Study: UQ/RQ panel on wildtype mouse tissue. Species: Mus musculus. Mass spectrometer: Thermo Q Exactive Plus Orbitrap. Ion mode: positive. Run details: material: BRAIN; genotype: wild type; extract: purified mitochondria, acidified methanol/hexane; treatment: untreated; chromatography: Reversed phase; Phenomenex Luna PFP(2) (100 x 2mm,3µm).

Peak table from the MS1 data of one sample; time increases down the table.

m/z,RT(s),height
776.321,39,4.1e4
823.478,39,3.3e4
876.535,39,8.4e4
903.586,39,4.7e4
625.318,39,3.3e4
844.515,39,3.6e4
638.329,40,6.1e4
621.301,40,1.4e5
726.543,40,1.2e5
832.247,40,4.4e4
697.451,40,3.4e4
952.562,40,3.3e4
880.575,40,3.3e4
928.597,40,1.0e5
742.380,40,3.2e4
935.581,40,4.0e4
603.292,40,6.5e4
822.463,40,5.9e4
818.590,40,4.5e4
891.626,40,4.4e4
943.534,40,4.0e4
866.463,40,4.2e4
951.553,40,3.7e4
863.570,40,3.2e4
898.624,41,3.8e4
913.616,41,9.4e4
897.635,41,9.2e4
865.642,41,6.5e4
764.523,41,6.4e4
957.628,41,5.9e4
890.620,41,1.3e5
741.533,41,4.3e4
721.572,41,7.5e4
882.507,41,3.6e4
832.238,41,3.3e4
820.630,41,6.3e4
765.533,41,3.4e4
846.488,41,3.3e4
602.281,41,9.4e4
925.514,41,4.3e4
884.743,41,3.4e4
759.579,41,1.2e5
701.286,41,9.7e4
671.321,41,8.7e4
685.313,41,6.2e4
624.370,42,3.3e4
666.393,42,3.9e4
610.254,42,1.3e5
623.367,42,1.2e5
626.215,42,9.4e4
632.227,42,6.6e4
800.916,42,4.9e4
764.387,42,3.7e4
616.185,42,1.2e5
621.212,42,7.4e4
625.205,42,4.6e4
858.729,42,3.9e4
648.199,42,9.0e4
788.912,42,4.9e4
618.240,42,4.5e4
831.556,42,3.3e4
602.199,42,3.2e4
833.601,42,6.9e4
737.584,42,6.8e4
760.872,42,4.0e4
913.594,42,3.5e4
608.224,42,3.4e4
748.624,43,3.9e4
624.195,43,5.0e4
764.612,43,5.0e4
881.505,43,3.8e4
801.689,43,7.8e4
706.538,43,5.8e4
805.568,43,4.8e4
828.549,43,4.3e4
880.576,43,3.4e4
854.575,43,7.3e4
855.566,43,3.9e4
892.507,43,3.3e4
832.598,43,1.3e5
928.583,43,1.2e5
602.279,43,6.8e4
931.518,43,4.4e4
857.530,43,3.5e4
600.508,44,4.3e4
929.606,44,7.5e4
631.556,44,3.2e4
878.571,44,4.5e4
859.528,44,1.2e5
979.580,44,1.2e5
903.593,44,5.7e4
890.601,44,5.4e4
826.566,44,4.0e4
844.511,44,3.9e4
824.568,44,3.3e4
928.596,44,1.4e5
955.576,44,6.4e4
926.523,44,6.4e4
601.336,44,5.7e4
840.546,44,5.6e4
828.519,44,5.5e4
820.514,44,4.9e4
892.493,44,3.9e4
922.718,44,3.4e4
877.568,44,5.8e4
908.596,44,3.2e4
907.613,45,1.1e5
876.542,45,1.0e5
886.545,45,6.2e4
912.576,45,5.9e4
742.541,45,4.6e4
792.856,45,3.4e4
807.539,45,1.4e5
801.547,45,4.9e4
792.247,45,3.3e4
610.181,45,3.5e4
925.516,45,1.3e5
772.530,45,1.0e5
831.501,45,1.0e5
773.518,45,3.9e4
930.594,45,3.5e4
924.735,45,3.3e4
848.550,45,3.9e4
931.535,45,3.4e4
801.693,45,7.7e4
874.485,45,6.3e4
828.538,45,5.8e4
882.502,45,4.6e4
881.514,45,4.1e4
885.549,45,1.4e5
880.580,45,4.3e4
908.533,45,3.3e4
804.563,46,9.3e4
686.202,46,7.6e4
773.530,46,4.1e4
869.479,46,3.2e4
898.726,46,3.6e4
833.451,46,3.4e4
740.522,46,1.4e5
875.504,46,3.7e4
755.569,46,6.2e4
803.574,46,4.1e4
846.472,46,4.1e4
886.559,46,5.7e4
832.243,46,4.3e4
822.483,46,4.2e4
869.472,46,4.1e4
877.533,47,4.2e4
934.600,47,4.0e4
866.453,47,3.6e4
981.594,47,1.0e5
983.607,47,7.2e4
748.532,47,1.1e5
933.594,47,8.5e4
721.581,47,7.8e4
820.611,47,6.7e4
892.487,47,4.2e4
877.554,47,3.9e4
604.535,48,1.4e5
928.585,48,9.2e4
874.490,48,3.9e4
928.767,48,3.3e4
759.565,48,1.4e5
877.546,48,4.0e4
855.567,48,3.4e4
610.174,48,3.9e4
802.688,48,3.4e4
820.632,48,6.6e4
801.683,49,7.5e4
620.217,49,6.1e4
630.251,49,5.1e4
880.577,49,3.6e4
881.508,49,4.0e4
614.275,49,5.5e4
600.287,49,7.2e4
614.410,49,5.3e4
882.489,49,3.7e4
619.365,49,4.8e4
821.616,49,3.6e4
729.578,50,4.2e4
792.857,50,3.2e4
764.505,51,7.1e4
869.467,51,4.7e4
844.492,51,4.4e4
792.248,51,3.2e4
856.515,51,6.4e4
846.471,51,4.0e4
760.217,51,7.7e4
874.471,51,4.1e4
831.500,52,5.6e4
822.458,52,5.4e4
600.501,52,3.3e4
841.556,52,5.3e4
640.426,52,5.6e4
892.480,52,4.4e4
876.533,52,8.0e4
856.517,52,6.7e4
645.381,53,4.0e4
823.481,53,3.2e4
748.512,53,1.0e5
772.578,53,7.8e4
886.565,53,6.7e4
828.541,53,4.7e4
765.517,53,3.9e4
773.483,53,1.0e5
797.580,53,8.6e4
877.539,53,5.4e4
890.603,53,4.2e4
601.337,53,1.2e5
857.532,54,3.2e4
850.492,54,3.4e4
876.527,54,7.6e4
861.521,54,5.1e4
685.204,54,9.3e4
729.570,54,4.4e4
821.617,54,3.7e4
859.536,54,9.3e4
832.249,54,4.6e4
818.589,54,4.5e4
890.455,54,3.8e4
856.521,54,6.4e4
831.495,54,5.5e4
874.479,54,4.6e4
602.339,54,3.9e4
880.580,54,3.4e4
600.501,55,3.2e4
892.484,55,4.8e4
886.545,55,6.0e4
776.321,55,4.5e4
828.527,55,4.5e4
748.534,55,1.0e5
776.855,55,6.5e4
768.320,55,4.9e4
803.581,55,4.0e4
708.490,55,1.2e5
852.498,55,8.0e4
850.471,55,4.1e4
610.182,55,4.8e4
855.569,56,3.3e4
866.450,56,4.6e4
864.629,56,3.8e4
886.563,56,6.0e4
801.696,56,5.7e4
805.566,56,3.9e4
748.511,56,9.6e4
862.520,56,3.6e4
882.491,57,3.5e4
729.573,57,4.4e4
846.470,57,4.4e4
824.475,57,4.0e4
833.584,57,3.5e4
833.603,57,4.7e4
803.576,57,4.4e4
943.477,58,3.6e4
882.503,58,3.4e4
748.533,58,9.1e4
804.567,58,8.2e4
892.490,58,4.7e4
821.610,58,4.3e4
765.530,58,3.2e4
820.625,58,9.2e4
705.558,58,3.4e4
853.499,58,3.2e4
856.508,59,5.4e4
801.683,59,6.3e4
877.526,59,3.8e4
759.567,59,1.3e5
721.578,59,6.7e4
801.695,59,5.1e4
822.455,59,4.5e4
833.242,59,3.8e4
830.492,59,8.9e4
883.528,59,3.2e4
880.575,60,3.7e4
803.569,60,4.4e4
828.539,60,4.9e4
931.518,60,3.5e4
850.473,60,4.0e4
802.689,60,3.6e4
805.577,60,3.3e4
882.500,60,4.5e4
853.509,60,3.8e4
721.568,60,6.3e4
857.529,60,3.8e4
721.578,61,6.3e4
722.491,61,4.5e4
844.508,61,3.8e4
856.512,61,5.3e4
957.524,61,3.7e4
862.518,61,3.5e4
850.484,61,3.9e4
866.446,61,5.2e4
903.588,61,4.0e4
880.505,61,3.7e4
861.518,62,5.3e4
833.585,62,3.4e4
738.549,62,3.1e4
801.695,62,5.2e4
818.574,62,3.9e4
862.507,62,3.4e4
892.491,62,5.0e4
846.491,62,3.6e4
881.511,62,3.2e4
886.560,62,6.3e4
841.560,62,3.9e4
647.396,62,6.7e4
805.568,62,3.6e4
642.441,63,7.7e4
877.546,63,4.1e4
764.614,63,3.4e4
864.527,63,3.7e4
880.575,63,3.2e4
828.527,63,4.4e4
833.607,63,4.0e4
883.519,63,3.6e4
908.508,63,3.3e4
678.476,64,5.3e4
859.533,64,1.0e5
760.227,64,6.7e4
748.534,64,8.7e4
856.505,64,5.5e4
850.475,64,3.9e4
881.492,64,3.8e4
803.574,64,4.4e4
738.544,64,3.6e4
828.529,64,5.4e4
634.451,65,5.2e4
892.486,65,4.8e4
882.499,65,4.2e4
835.600,65,1.5e5
841.557,65,4.3e4
857.527,65,3.3e4
886.563,65,6.1e4
801.682,65,6.0e4
721.583,65,5.7e4
856.513,66,5.8e4
831.499,66,5.3e4
850.484,66,3.9e4
833.584,66,3.6e4
822.483,66,4.4e4
820.507,66,3.3e4
861.521,66,5.4e4
846.479,66,3.8e4
882.488,66,3.7e4
893.494,66,3.3e4
928.598,67,1.2e5
765.516,67,4.1e4
853.508,67,4.4e4
886.561,67,5.3e4
875.496,68,3.6e4
930.618,68,3.3e4
741.529,68,4.7e4
942.477,68,5.5e4
877.529,68,3.8e4
869.467,68,4.5e4
846.472,68,4.1e4
886.543,69,6.7e4
684.202,69,1.4e5
856.524,69,5.1e4
748.534,69,9.5e4
861.511,70,4.6e4
844.511,70,3.8e4
835.625,70,1.4e5
822.459,70,4.4e4
765.532,70,3.4e4
856.520,70,6.7e4
877.521,70,3.7e4
818.591,70,4.4e4
867.472,70,3.2e4
882.498,71,4.0e4
862.513,71,3.6e4
861.523,71,5.2e4
890.454,71,3.9e4
844.491,71,3.8e4
822.484,71,3.9e4
846.487,71,3.9e4
801.694,72,5.7e4
882.486,72,3.6e4
880.497,72,3.5e4
832.242,72,4.5e4
866.447,72,4.5e4
765.527,72,3.6e4
850.483,72,4.2e4
844.524,72,3.8e4
880.578,72,3.6e4
692.525,73,4.2e4
892.491,73,4.2e4
876.525,73,6.6e4
846.471,73,4.1e4
721.577,74,6.1e4
859.536,74,8.7e4
833.606,74,3.8e4
862.520,74,3.4e4
892.660,74,3.2e4
876.529,74,6.5e4
833.586,74,3.6e4
880.593,74,3.7e4
818.593,74,3.6e4
828.536,75,4.1e4
820.524,75,3.3e4
